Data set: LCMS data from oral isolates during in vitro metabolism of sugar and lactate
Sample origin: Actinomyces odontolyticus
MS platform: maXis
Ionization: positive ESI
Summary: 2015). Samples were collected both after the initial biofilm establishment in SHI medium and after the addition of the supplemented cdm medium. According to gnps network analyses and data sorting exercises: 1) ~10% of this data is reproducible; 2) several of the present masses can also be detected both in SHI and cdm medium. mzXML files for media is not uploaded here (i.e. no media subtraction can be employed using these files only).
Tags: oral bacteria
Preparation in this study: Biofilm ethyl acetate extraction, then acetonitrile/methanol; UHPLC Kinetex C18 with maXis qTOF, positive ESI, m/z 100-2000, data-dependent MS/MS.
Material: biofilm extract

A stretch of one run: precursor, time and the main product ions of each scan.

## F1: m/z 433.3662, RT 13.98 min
strong (>30%): 433.3654
medium (5-30%): 158.9632 167.9914 169.9893 173.1199 180.0832 205.1950 226.9502 227.9604 238.1635 265.1632 325.0841 347.2704 373.3219 391.3479 401.3201 431.2741 431.3618

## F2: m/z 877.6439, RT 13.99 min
strong (>30%): 877.6343
medium (5-30%): 136.0046 196.9131 216.9267 352.8819 431.3527 471.0999 529.8604 616.5699 673.8667 676.4989 714.6965 737.8331 753.1673 810.8024 875.5836 875.6317 876.0879

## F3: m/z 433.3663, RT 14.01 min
strong (>30%): 433.3624
medium (5-30%): 90.9793 136.0139 150.1292 158.9661 165.0132 167.9932 177.1628 198.1243 226.9524 227.9557 265.9643 267.2184 320.8730 389.3387 414.3740 430.3482 431.3852

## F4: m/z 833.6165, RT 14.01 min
strong (>30%): 833.6104
medium (5-30%): 116.0511 135.0085 136.1160 150.1277 164.1401 180.1874 184.0760 204.0876 214.0753 217.1026 242.9447 265.9574 610.9101 786.0490 830.5675 831.5490 831.6592

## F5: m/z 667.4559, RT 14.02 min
strong (>30%): 150.1269 667.4518
medium (5-30%): 151.1312 158.9664 173.0791 264.2647 283.2298 311.2950 340.2341 466.1083 532.9108 664.5456 664.5952 664.6562 665.4390 665.4611 665.4728 665.5763

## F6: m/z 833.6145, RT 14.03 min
strong (>30%): 833.6084
medium (5-30%): 158.9648 173.0755 217.1049 265.9611 409.2249 440.1433 472.1118 476.0965 479.2674 501.0052 525.4582 535.3169 589.5164 696.9214 774.5233 829.9839 831.6440

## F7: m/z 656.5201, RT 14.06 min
strong (>30%): 150.1274 588.5323 589.5355
medium (5-30%): 148.0215 150.0916 151.1299 163.1506 186.1397 304.2581 310.3092 362.9268 456.3052 589.6226 590.5322 613.4561 653.4406 653.9573 654.5938

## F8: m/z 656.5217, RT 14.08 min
strong (>30%): 150.1277 588.5300
medium (5-30%): 103.0929 135.0085 135.1033 136.1131 226.9493 282.2754 310.3026 352.8933 589.5342 590.5426 614.4648 615.4604 653.5453 654.4550
weak (<5%): 588.7252 614.3140

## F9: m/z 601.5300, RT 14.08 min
strong (>30%): 150.1270 599.4808
medium (5-30%): 124.0417 131.0923 137.1164 159.9676 216.9355 264.1855 326.2335 332.3548 419.3312 563.3104 598.5018 598.5369 599.2225 599.4469 599.5301 601.5247

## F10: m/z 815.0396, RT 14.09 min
strong (>30%): 150.1267 815.0337
medium (5-30%): 149.9211 167.9818 184.0706 226.9622 236.0582 249.1517 251.1715 312.9564 427.1883 476.2702 542.9553 715.6655 732.5668 785.5409 786.0323 813.4991

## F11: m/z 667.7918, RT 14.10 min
strong (>30%): 150.1264 667.7885
medium (5-30%): 100.1099 108.0823 151.1327 305.8674 311.2878 362.9267 403.2120 404.2677 465.3354 511.3703 533.8578 603.5249 663.4148 664.4277 664.5821 665.5013

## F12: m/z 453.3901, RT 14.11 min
strong (>30%): 453.3889
medium (5-30%): 109.1047 121.1002 163.1471 173.1303 216.9237 217.1025 228.0788 285.2092 373.1317 385.3747 409.3615 411.3611 450.4065 451.2432 451.2897 451.3362 451.4122

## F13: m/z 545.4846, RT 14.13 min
strong (>30%): 135.0029 150.1299 270.9761 487.4059 542.3147 542.4741 543.3652 543.4611
medium (5-30%): 115.0868 167.9919 172.1261 217.0957 270.2392 285.2291 381.3459 503.4504 506.3687 528.4222

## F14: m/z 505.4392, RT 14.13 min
strong (>30%): 505.4329
medium (5-30%): 256.2625 284.2973 310.3080 461.3348 463.3514 464.3595 465.3656 466.3808 502.4308 503.4453
weak (<5%): 198.7828 241.2166 337.2593 341.3578 464.3930 495.9967 503.5263

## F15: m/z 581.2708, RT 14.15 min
strong (>30%): 150.1280 172.1161 581.2683
medium (5-30%): 116.0537 204.0988 468.3938 537.2642 539.4119 543.4652 563.2482 578.3863 578.4512 578.4983 578.5677 579.4594 579.4895 579.5649 579.6603

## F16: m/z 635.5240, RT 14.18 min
strong (>30%): 150.1268 632.6140 633.4422 633.4849 635.5287
medium (5-30%): 129.9900 137.1325 151.1305 226.9563 310.3075 362.9215 417.2453 466.4359 632.1142 632.4720 632.5569 633.5348 633.6151

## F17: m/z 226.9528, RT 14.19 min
strong (>30%): 90.9754 98.9622 100.0800 111.0779 111.1136 116.9725 137.1232 158.9617 162.1089 170.0826 182.0916 184.1140 184.2112 185.1010 208.1646 210.1158 225.1158 225.2024

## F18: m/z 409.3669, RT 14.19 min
strong (>30%): 409.3633
medium (5-30%): 283.2398 407.3461
weak (<5%): 107.1078 147.0037 163.1470 175.1524 185.1172 198.9344 214.0867 216.9206 269.2162 323.2742 340.2961 342.2299 365.2200 366.9106 407.1736

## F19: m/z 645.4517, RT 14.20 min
strong (>30%): 150.1274 359.2155 643.5122 645.4437
medium (5-30%): 123.0394 135.0846 150.1548 151.1344 163.1114 189.1409 240.1576 325.2094 355.1920 357.2103 360.2236 401.9379 642.5983 643.4391

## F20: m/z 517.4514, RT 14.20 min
strong (>30%): 150.1272 515.4311 517.4565
medium (5-30%): 90.9792 122.0964 136.0045 151.1270 167.9970 172.1157 177.0486 226.9529 298.3471 333.0912 453.4099 474.3857 475.3911 515.3521 515.5371

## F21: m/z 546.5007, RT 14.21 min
strong (>30%): 150.1276 505.4400 544.4882 546.4985
medium (5-30%): 204.1811 263.1252 275.1821 276.9081 311.9287 342.8597 487.3959 497.4738 500.1451 503.4366 505.3392 506.4091 543.4250 543.4750

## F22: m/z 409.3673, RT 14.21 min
strong (>30%): 409.3655
weak (<5%): 93.0717 109.0985 116.0618 135.0012 135.1172 161.1300 185.1174 203.1816 227.1871 243.0254 243.1154 270.9836 283.2354 293.8716 367.9296 368.3802 407.3464

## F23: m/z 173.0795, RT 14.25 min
strong (>30%): 173.0773
medium (5-30%): 126.1250 135.1024 148.9795 157.0860 158.1003 160.0985 171.0888

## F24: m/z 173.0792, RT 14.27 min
strong (>30%): 173.0772
medium (5-30%): 132.9078 134.0943 147.0956 148.1135 157.0934 158.1003 160.0909

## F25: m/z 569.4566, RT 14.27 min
strong (>30%): 150.1280 282.2799 310.3083 569.4558
medium (5-30%): 226.9565 283.2780 300.2875 301.2953 311.3118 328.3206 329.3276 362.9236 525.4191 527.4146 530.4502 566.4677 567.4636 567.5569

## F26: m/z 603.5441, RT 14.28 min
strong (>30%): 150.1266 151.1321 600.5428 601.4476 601.4924 601.5400 603.5492
medium (5-30%): 134.9993 136.1150 173.0807 173.1357 475.4106 565.4354 588.5358 600.4873 600.5110 601.4988 601.5217

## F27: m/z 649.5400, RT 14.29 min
strong (>30%): 150.1272 649.5372
medium (5-30%): 135.1048 136.1253 151.1301 173.1156 324.2567 359.2169 361.2343 362.2452 513.9570 646.4520 646.5371 646.5770 646.6378 647.4619 647.5153 647.6335

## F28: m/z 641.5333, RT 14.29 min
strong (>30%): 150.1272 639.5600 641.5302
medium (5-30%): 135.1044 136.1106 151.1343 310.3109 355.1831 357.2021 359.2206 594.5955 599.4740 600.4835 601.4871 602.5391 621.6059 638.5572 639.4257

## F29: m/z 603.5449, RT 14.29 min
strong (>30%): 150.1283 601.4638 601.4809 601.4938
medium (5-30%): 122.1031 151.1288 172.1158 226.9531 285.0245 398.2441 489.8952 561.3421 563.4395 565.4348 583.5011 585.5219 600.4780 600.5454

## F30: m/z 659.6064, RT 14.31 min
strong (>30%): 150.1275 659.6058
medium (5-30%): 152.1350 172.1155 273.1820 358.2047 375.2066 409.2648 438.7996 447.2917 467.3045 474.1023 505.3172 588.5368 589.5344 656.6235 657.5155 657.5663

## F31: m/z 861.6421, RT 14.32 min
strong (>30%): 793.6155 794.6142 861.6379
medium (5-30%): 150.1261 151.1393 158.9638 199.0552 216.9207 227.0160 238.0098 305.2898 392.8886 430.9169 659.5962 796.9440 800.7070 859.0775 859.1316

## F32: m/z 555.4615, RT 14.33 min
strong (>30%): 555.4578
medium (5-30%): 352.8990 516.4247 552.5446 552.6360 553.3921 553.4427 553.5587
weak (<5%): 150.1267 167.9922 304.1125 315.3374 470.4681 489.4155 511.3939 513.4061 553.4090 553.6221

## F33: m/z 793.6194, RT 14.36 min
strong (>30%): 150.1265 793.6152
medium (5-30%): 116.0522 136.1185 149.0014 156.1446 191.0070 223.0516 226.9496 236.0583 352.9233 358.0752 472.9059 508.3465 789.5799 790.5139 790.5861 791.5577

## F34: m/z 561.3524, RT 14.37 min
strong (>30%): 150.1301 167.9920 311.3074 558.5001 558.5576 559.3862 559.4895 559.5381 561.3521
medium (5-30%): 165.1054 172.1184 226.9524 310.3075 362.9498 376.2061 391.3363 523.3882 558.4205

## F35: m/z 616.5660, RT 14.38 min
strong (>30%): 150.1274 616.5611
medium (5-30%): 93.0736 136.1125 151.1327 164.1426 226.9531 310.3070 312.3227 346.2290 408.1729 448.3965 613.4722 614.4654 614.5067 614.5653
weak (<5%): 331.2126 614.3990

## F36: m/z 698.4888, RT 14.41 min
strong (>30%): 150.1285 698.4902
medium (5-30%): 151.1355 191.0730 218.0979 226.9517 230.1213 243.9447 270.9803 338.2730 362.9284 430.9120 465.4139 491.2134 647.4528 695.5791 695.6315 696.6352

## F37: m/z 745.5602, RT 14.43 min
strong (>30%): 150.1276 745.5594
medium (5-30%): 116.0503 135.0007 146.0211 151.1315 172.1217 184.0736 185.0749 226.2134 270.9870 295.2186 466.2431 474.9340 532.8932 540.9170 608.8854 743.5333

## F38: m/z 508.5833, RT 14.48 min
strong (>30%): 508.5802
medium (5-30%): 184.0275 241.2196 254.2451 272.2583 282.2766 285.2963 465.4002 468.3587 470.3522 478.4173 484.3776 505.4352 506.3630 506.4701 506.5390 506.8389
weak (<5%): 129.1443

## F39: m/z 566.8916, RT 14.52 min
strong (>30%): 158.9647 226.9522 362.9313 430.9147 564.5424
medium (5-30%): 116.0517 168.9978 283.2569 285.3015 294.9452 295.9407 311.2947 498.9161 520.6133 524.4130 527.4272 529.4294 564.6411

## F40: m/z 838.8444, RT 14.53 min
strong (>30%): 226.9525 702.8566 774.5480
medium (5-30%): 150.1299 158.9638 204.0004 255.9420 294.9316 362.9332 363.9340 566.8886 634.8740 770.8421 770.8795 775.5416 836.5942 836.6116 836.6855

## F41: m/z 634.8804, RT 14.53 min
strong (>30%): 150.1279 158.9650 362.9259
medium (5-30%): 124.0888 136.1151 137.1168 150.0851 151.1301 226.9530 227.9538 294.9602 398.2581 430.9151 569.3182 594.4533 598.4778 632.5195 632.5560
